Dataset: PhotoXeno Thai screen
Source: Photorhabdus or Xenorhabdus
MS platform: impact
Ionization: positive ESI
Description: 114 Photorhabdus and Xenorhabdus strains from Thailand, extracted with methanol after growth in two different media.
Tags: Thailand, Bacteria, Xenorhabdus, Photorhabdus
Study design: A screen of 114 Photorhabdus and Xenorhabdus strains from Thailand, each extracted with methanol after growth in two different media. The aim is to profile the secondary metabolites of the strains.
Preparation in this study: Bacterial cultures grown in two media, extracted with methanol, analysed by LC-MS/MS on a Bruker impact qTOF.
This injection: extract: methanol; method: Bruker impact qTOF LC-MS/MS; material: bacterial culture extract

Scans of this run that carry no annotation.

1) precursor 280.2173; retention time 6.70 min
275.208 4
263.107 8
257.197 13
236.116 4
235.111 21
221.092 17
220.088 100
205.101 27
203.086 8
192.093 13
130.104 5
129.102 39
121.100 4
115.086 7
107.085 4
97.100 4
95.085 10

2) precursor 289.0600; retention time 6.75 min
275.209 6
257.197 10
243.181 5
205.134 6
147.113 5
145.046 9
144.044 74
130.105 9
130.086 6
129.102 100
116.049 8
115.086 4
101.106 8
95.085 14

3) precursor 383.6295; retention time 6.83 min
380.294 12
378.294 26
377.960 44
377.279 9
376.779 26
369.953 18
368.266 9
367.137 12
364.946 18
363.947 11
360.270 12
356.273 9
352.317 8
312.233 12
310.271 8
308.973 14
303.884 9
303.100 18
295.226 12
294.893 25
257.197 21
230.961 10
130.104 12
130.085 11
129.102 100
116.069 12
109.100 19
95.085 14

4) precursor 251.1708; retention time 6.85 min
227.082 6
209.071 14
181.076 19
154.064 7
140.090 7
139.086 100
129.101 6
110.059 24
95.084 13

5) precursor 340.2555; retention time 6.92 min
326.244 36
251.173 12
250.094 10
249.091 71
231.080 40
222.099 13
221.096 77
213.160 33
204.091 9
203.085 50
202.078 17
196.133 23
194.106 8
193.102 58
185.165 28
178.078 14
143.049 20
134.956 11
130.104 8
130.085 10
129.102 45
121.064 16
115.054 50
114.090 37
105.032 15
103.053 9
100.111 100
100.074 10

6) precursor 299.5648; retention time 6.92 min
296.238 9
295.904 11
290.234 6
289.900 8
285.888 4
279.884 5
276.212 6
275.208 28
274.878 7
266.705 9
266.203 28
258.191 8
257.197 28
240.171 6
215.833 6
147.113 12
130.104 8
130.086 14
129.102 100
109.100 5
101.106 9
97.100 5
95.085 13

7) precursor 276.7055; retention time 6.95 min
257.196 10
235.112 18
221.094 5
220.088 100
213.160 8
205.101 20
204.093 6
203.085 14
197.129 5
192.093 33
191.085 6
185.164 5
130.086 5
129.102 46
105.069 10
95.084 13

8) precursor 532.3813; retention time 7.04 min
412.299 7
411.296 34
299.216 15
298.213 100
199.144 8
196.133 12
185.129 22
171.149 5
157.133 17
142.086 6
114.090 4

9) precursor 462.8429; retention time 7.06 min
340.259 15
228.179 7
227.176 50
213.159 6
199.181 6
157.105 6
156.102 65
142.086 33
129.108 9
128.106 100
114.091 37
100.111 25

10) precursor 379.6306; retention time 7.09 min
377.795 100
376.780 6
374.296 7
373.964 19
370.283 6
369.783 21
369.281 41
369.192 5
368.787 4
367.953 4
360.277 9
312.900 6
303.099 5
294.893 7
275.208 7
270.124 7
257.199 7
250.185 5
231.172 4
159.091 6
147.113 10
144.065 8
132.101 13
130.085 5
130.064 7
129.102 20
116.070 9
97.100 4

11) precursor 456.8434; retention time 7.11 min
456.847 24
340.260 100
326.245 6
245.186 27
235.181 21
227.176 43
213.160 92
199.180 10
185.165 16
142.086 63
129.101 4
114.090 32
100.111 27

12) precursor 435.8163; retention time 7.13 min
399.691 4
327.248 11
326.244 75
227.176 8
213.160 37
197.137 7
196.133 100
185.165 35
142.086 6
129.102 6
114.091 16
100.075 5

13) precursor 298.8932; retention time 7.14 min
266.120 10
249.092 23
231.082 21
222.100 14
221.095 58
213.159 7
205.098 6
204.089 12
203.086 60
202.078 18
196.132 13
194.105 18
193.101 70
185.164 6
178.079 28
150.129 14
145.083 12
144.081 100
143.048 25
129.102 33
118.065 7
117.068 11
115.054 89
114.089 33
112.074 7
111.091 9
105.068 7
105.033 33

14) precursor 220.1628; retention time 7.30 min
193.105 21
192.093 69
191.086 100
183.123 17
182.120 15
178.946 15
178.088 13
166.055 15
164.127 12
160.058 13
155.127 12
150.130 43
140.039 14
136.074 13
134.955 21
133.100 13
130.007 20
129.103 32
129.067 14
127.016 16
122.096 34
115.053 33
114.091 43
108.042 12
107.085 36
105.069 77
105.034 20
103.020 16

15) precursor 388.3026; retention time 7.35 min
388.306 100
386.290 2
386.247 2
385.795 11
385.293 22
383.287 2
382.303 14
379.321 3
377.282 2
376.779 4
374.290 4
369.955 2
310.108 2
308.976 6
300.239 2
295.225 3
294.893 4
290.219 2
257.198 6
230.961 3
214.989 3
196.106 2
179.081 2
136.975 2
129.102 12
109.100 3
97.100 2
95.084 4

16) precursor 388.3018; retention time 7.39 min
388.307 100
386.294 6
385.797 15
385.295 29
384.803 22
382.962 4
382.302 11
380.314 3
379.818 12
379.314 13
378.821 9
376.299 3
375.798 3
374.290 5
370.812 3
370.308 10
308.977 5
294.893 7
275.205 3
257.197 5
230.961 4
214.987 4
151.085 4
149.024 3
136.972 3
129.101 20
109.100 3
97.101 4

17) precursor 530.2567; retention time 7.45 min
512.253 10
446.009 5
432.198 6
431.194 13
415.178 4
414.185 10
413.183 39
412.301 5
374.961 6
355.680 5
313.292 5
312.137 12
297.136 5
296.124 20
294.127 5
284.124 16
270.124 26
253.094 21
187.088 7
183.110 5
183.087 5
160.094 11
159.092 56
144.066 9
132.101 10
131.068 8
130.065 100
129.103 8

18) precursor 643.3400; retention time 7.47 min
525.387 4
524.381 19
512.253 7
425.312 6
413.181 9
412.299 8
411.296 22
326.245 17
313.232 16
312.228 100
298.213 17
235.181 4
213.160 16
199.145 25
196.134 4
185.163 4
171.149 23
159.092 9
142.086 9
130.064 5

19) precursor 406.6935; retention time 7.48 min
406.698 100
398.692 2
398.195 4
397.692 10
385.182 4
384.684 11
376.184 1
375.678 2
351.159 4
350.658 7
350.155 25
349.659 2
341.150 2
336.156 1
328.143 5
327.652 4
327.153 6
319.136 2
314.146 2
306.134 2
305.141 3
296.132 2
293.123 2
284.115 4
280.118 2
274.121 1
271.111 1
130.065 12

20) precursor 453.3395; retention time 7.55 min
453.343 38
341.262 14
340.259 69
228.178 4
227.175 26
213.159 12
211.155 4
210.149 41
199.180 25
197.137 8
196.133 69
185.163 8
129.102 8
114.091 15
101.114 10
100.111 100

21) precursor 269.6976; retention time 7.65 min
251.079 32
244.729 10
241.097 38
223.145 11
223.087 61
213.160 63
205.195 15
199.163 29
195.091 14
194.993 17
193.134 18
185.164 50
181.076 14
151.001 19
150.951 13
150.130 13
148.076 13
140.020 12
130.087 17
129.102 13
123.137 11
122.099 11
121.061 12
114.090 28
105.069 100
100.075 11
97.967 25
95.084 27

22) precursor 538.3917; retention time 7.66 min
538.396 44
503.376 19
483.156 23
477.296 18
471.194 19
452.986 21
426.316 26
425.316 71
391.249 18
376.686 17
356.740 18
338.307 17
326.244 52
321.223 20
312.228 56
275.136 28
213.159 70
211.145 19
203.037 18
199.146 17
197.973 20
196.133 100
185.165 18
131.001 18
130.085 21
130.063 40
129.101 83
116.067 32

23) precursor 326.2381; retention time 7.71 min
312.228 15
295.204 5
257.196 5
214.164 7
213.160 42
213.124 7
203.043 6
199.164 12
196.131 11
189.118 5
186.170 9
185.165 100
182.117 17
175.036 6
171.149 10
152.947 9
143.126 5
142.084 5
134.978 16
130.104 5
130.064 12
129.102 21
122.095 9
114.090 44
105.069 24
100.111 12
100.075 30
95.084 9

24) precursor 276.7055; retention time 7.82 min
235.111 12
231.081 6
220.089 100
213.161 5
205.101 17
203.086 15
192.093 28
191.085 4
190.076 4
150.128 5
129.102 17
114.090 4

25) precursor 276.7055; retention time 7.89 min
235.113 10
220.168 7
220.088 100
214.164 5
213.160 35
205.101 11
203.086 13
202.079 5
197.133 6
196.133 29
192.094 27
191.086 6
190.077 7
186.168 6
185.165 61
182.118 14
164.127 5
150.129 73
142.085 15
131.117 5
129.100 6
114.090 30

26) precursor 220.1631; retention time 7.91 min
204.147 11
203.179 12
203.084 23
196.123 11
192.092 66
191.087 62
185.163 19
177.162 9
150.124 10
149.043 10
146.057 9
142.086 8
141.011 10
138.058 10
134.955 25
133.012 9
122.095 29
119.047 13
115.054 33
114.091 21
114.051 8
106.072 11
105.069 100
105.045 10
103.927 8
101.004 11
97.027 9
95.064 11

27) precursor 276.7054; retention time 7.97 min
263.108 5
235.111 15
231.081 5
220.089 100
213.160 23
205.100 20
203.085 11
196.135 13
192.094 38
191.086 7
185.166 18
150.129 34
142.085 5
114.091 15

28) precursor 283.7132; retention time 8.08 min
228.232 100
221.092 6
220.088 35
205.101 5
204.092 5
203.085 10
202.076 6
193.098 7
192.093 32
191.086 20
129.101 4

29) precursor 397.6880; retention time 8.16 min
397.692 100
389.188 3
388.689 4
379.104 2
376.685 4
375.679 4
355.252 2
349.118 2
341.651 9
341.150 26
340.260 4
332.676 1
332.144 3
327.153 3
326.245 2
322.112 2
321.108 5
319.134 2
318.145 6
313.078 1
284.118 6
275.110 4
262.101 2
227.177 2
142.086 1
131.069 2
130.064 16
100.110 5

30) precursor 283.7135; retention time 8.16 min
235.112 17
228.233 6
221.092 19
220.088 100
205.102 24
204.093 7
203.086 16
193.098 7
192.093 36
191.087 4
190.078 6
157.138 8
129.102 6
105.032 4
100.111 22

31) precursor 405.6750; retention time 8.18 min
383.670 12
363.738 14
363.228 10
338.063 13
326.249 10
326.133 11
313.228 13
312.228 43
304.119 21
274.193 13
269.700 20
248.079 13
227.176 15
213.160 37
199.142 22
196.134 40
185.164 23
171.149 38
170.060 24
144.081 37
142.086 91
136.972 10
134.980 12
130.064 100
129.101 14
126.054 13
114.090 78
100.109 14

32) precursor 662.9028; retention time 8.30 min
662.908 25
582.384 19
568.373 23
564.354 15
556.333 18
555.348 22
528.338 20
470.306 25
469.303 66
456.293 24
455.287 50
442.271 26
439.323 17
370.234 64
357.217 20
356.219 100
342.241 34
329.184 81
328.220 34
326.246 24
312.228 27
271.167 19
256.166 14
253.156 30
240.142 14
187.107 65
129.101 38
116.070 17

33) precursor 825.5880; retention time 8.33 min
665.495 6
553.415 7
552.412 21
440.331 12
439.328 51
327.247 18
326.244 100
213.160 13
196.133 19
185.165 5

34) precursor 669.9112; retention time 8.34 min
656.396 5
582.386 8
555.349 4
553.408 4
552.412 17
470.305 5
469.301 22
442.267 8
440.331 11
439.328 52
388.167 6
371.237 8
370.235 31
356.217 4
343.244 5
342.239 11
329.182 19
327.248 19
326.245 100
298.177 4
288.135 11
271.165 11
253.155 18
213.161 10
196.133 5
187.108 12
159.092 7
142.085 7

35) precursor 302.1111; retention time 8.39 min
257.198 20
241.043 13
235.077 14
225.156 14
224.239 14
221.091 13
220.084 15
204.088 11
203.082 11
202.896 11
196.076 17
187.006 12
174.087 11
161.947 14
157.109 17
152.967 26
150.951 18
148.993 11
134.955 100
132.003 14
130.086 11
129.102 26
126.939 10
115.054 12
111.114 15
105.069 24
96.065 12
95.086 12

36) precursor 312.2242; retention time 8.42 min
304.249 11
300.065 24
295.235 10
285.036 11
275.083 10
257.043 12
240.172 11
239.120 14
220.087 12
215.175 14
192.101 12
188.024 14
170.131 15
161.056 13
159.067 11
158.966 10
155.002 12
154.981 14
154.941 15
152.944 17
150.036 10
136.974 100
129.099 13
115.054 15
107.086 12
101.059 11
97.098 11
97.064 11

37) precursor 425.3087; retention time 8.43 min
425.307 18
421.841 13
356.143 22
340.269 20
313.231 25
312.228 51
269.704 39
255.172 13
249.081 13
227.179 14
220.087 13
213.185 14
213.159 13
197.135 20
196.133 43
178.016 13
171.149 49
168.104 13
142.086 100
140.070 48
131.118 18
130.063 43
122.099 16
116.067 25
115.054 21
114.091 41
105.069 17
100.112 13

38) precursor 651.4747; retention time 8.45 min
648.351 5
627.331 9
541.264 6
540.260 18
513.274 5
512.264 9
469.244 8
373.166 13
355.185 9
354.182 63
345.172 7
326.187 43
302.150 43
286.126 5
285.123 58
283.165 28
257.127 7
242.129 7
214.100 6
187.086 12
185.129 5
170.060 11
168.103 10
159.092 100
132.080 6
130.066 17
124.111 9
116.070 26

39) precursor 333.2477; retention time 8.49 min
327.247 20
326.244 89
277.210 12
276.710 46
255.168 5
227.177 4
220.168 100
214.162 5
213.160 49
206.170 5
196.133 33
185.165 27
164.127 9
150.129 38
143.088 5
142.086 36
114.090 38

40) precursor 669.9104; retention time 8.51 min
669.916 12
660.913 8
656.397 22
583.390 9
582.385 23
563.850 8
563.348 13
555.350 10
470.304 28
469.302 97
442.267 31
371.237 20
370.234 100
356.218 31
343.242 8
342.239 35
330.184 12
329.182 78
328.223 10
326.245 15
298.175 9
271.165 12
258.145 11
256.166 13
253.155 19
214.144 14
187.108 38
129.102 27

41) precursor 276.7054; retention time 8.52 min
235.111 7
220.088 100
205.102 13
204.093 7
203.086 11
192.094 38
185.165 5
150.129 9
129.102 6
114.089 5

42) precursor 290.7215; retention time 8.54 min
288.291 16
229.238 16
227.186 14
216.973 20
213.158 16
212.143 15
211.144 79
210.149 16
205.101 14
199.965 16
196.134 25
193.100 18
162.973 25
157.139 27
152.944 16
147.112 14
146.083 14
143.052 18
142.085 16
141.066 20
135.055 14
134.978 24
129.101 60
115.067 17
115.054 14
114.089 25
105.069 21
100.111 100

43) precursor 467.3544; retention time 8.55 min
463.362 17
457.006 17
448.246 20
446.982 21
428.970 16
428.215 18
412.741 16
385.280 18
359.669 17
340.257 16
326.242 24
313.170 16
298.275 25
257.199 31
250.095 20
249.091 58
221.095 49
210.148 20
193.102 45
187.108 18
175.035 20
147.112 28
130.104 20
130.086 29
129.102 100
128.072 20
105.033 15
101.106 19

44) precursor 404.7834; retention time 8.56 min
404.788 100
399.825 8
354.276 6
344.745 23
344.243 56
340.259 16
327.247 23
326.245 87
288.201 18
287.700 43
258.167 10
257.163 44
255.167 6
247.031 10
227.176 10
214.161 10
213.161 27
212.989 7
197.139 9
196.133 42
186.166 7
185.164 28
151.087 6
142.086 15
134.978 10
114.090 9
100.110 12
95.084 7

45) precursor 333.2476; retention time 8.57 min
327.247 14
326.245 67
303.208 5
277.710 4
277.211 20
276.709 28
255.169 5
220.167 100
220.133 4
214.161 4
213.161 11
205.099 6
196.134 28
188.072 7
185.164 20
179.965 6
164.127 4
150.129 26
147.113 5
142.086 15
140.142 13
114.091 19

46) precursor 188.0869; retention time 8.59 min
176.109 20
164.106 100
163.108 28
163.088 56
150.092 19
148.112 21
145.078 32
142.069 20
141.070 25
135.093 21
133.076 18
128.961 18
128.937 18
128.068 45
126.963 22
126.127 18
123.003 20
121.096 20
118.063 20
117.935 37
116.973 25
111.042 38
110.060 32
108.076 40
103.058 20
101.000 18
100.075 58
97.992 29

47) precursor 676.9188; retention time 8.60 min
676.923 14
656.398 16
596.401 24
570.354 12
555.350 9
484.321 22
483.318 87
469.303 14
442.268 33
439.327 11
385.253 20
384.249 100
371.238 14
370.233 45
356.254 33
342.240 12
330.185 16
329.182 86
326.244 26
298.176 14
285.182 36
271.164 17
268.174 9
267.171 54
253.155 24
196.134 11
187.108 47
143.117 16

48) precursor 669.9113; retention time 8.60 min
669.919 8
660.912 12
656.400 10
582.385 18
563.345 11
552.413 17
483.319 21
470.305 15
469.303 50
442.265 23
440.331 8
439.330 46
371.239 12
370.234 53
356.218 36
342.238 20
330.186 10
329.182 57
328.223 12
327.248 18
326.244 100
317.218 13
253.157 16
239.140 9
214.145 8
213.160 13
187.108 27
129.102 22

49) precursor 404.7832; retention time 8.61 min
391.303 18
341.704 22
341.260 17
327.244 32
326.244 32
288.205 17
257.159 22
230.958 21
227.176 45
213.161 40
212.995 21
205.101 17
203.043 39
185.165 31
151.088 20
144.066 50
143.116 22
142.085 48
134.979 32
130.085 19
130.065 38
129.101 23
120.080 22
115.084 20
114.110 19
114.091 27
100.110 100
95.085 36

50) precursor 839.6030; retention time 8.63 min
680.512 5
679.512 9
566.426 6
553.416 8
552.411 21
453.344 11
440.330 14
439.329 51
340.260 16
327.247 19
326.244 100
227.175 6
213.159 15
210.148 7
196.132 20
185.164 7
142.086 4

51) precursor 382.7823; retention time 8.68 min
373.141 6
365.134 12
364.132 83
330.136 5
327.246 4
326.247 16
321.126 8
276.710 7
239.116 5
220.168 7
170.059 5
142.086 8
131.068 13
130.092 4
130.064 100
129.102 10
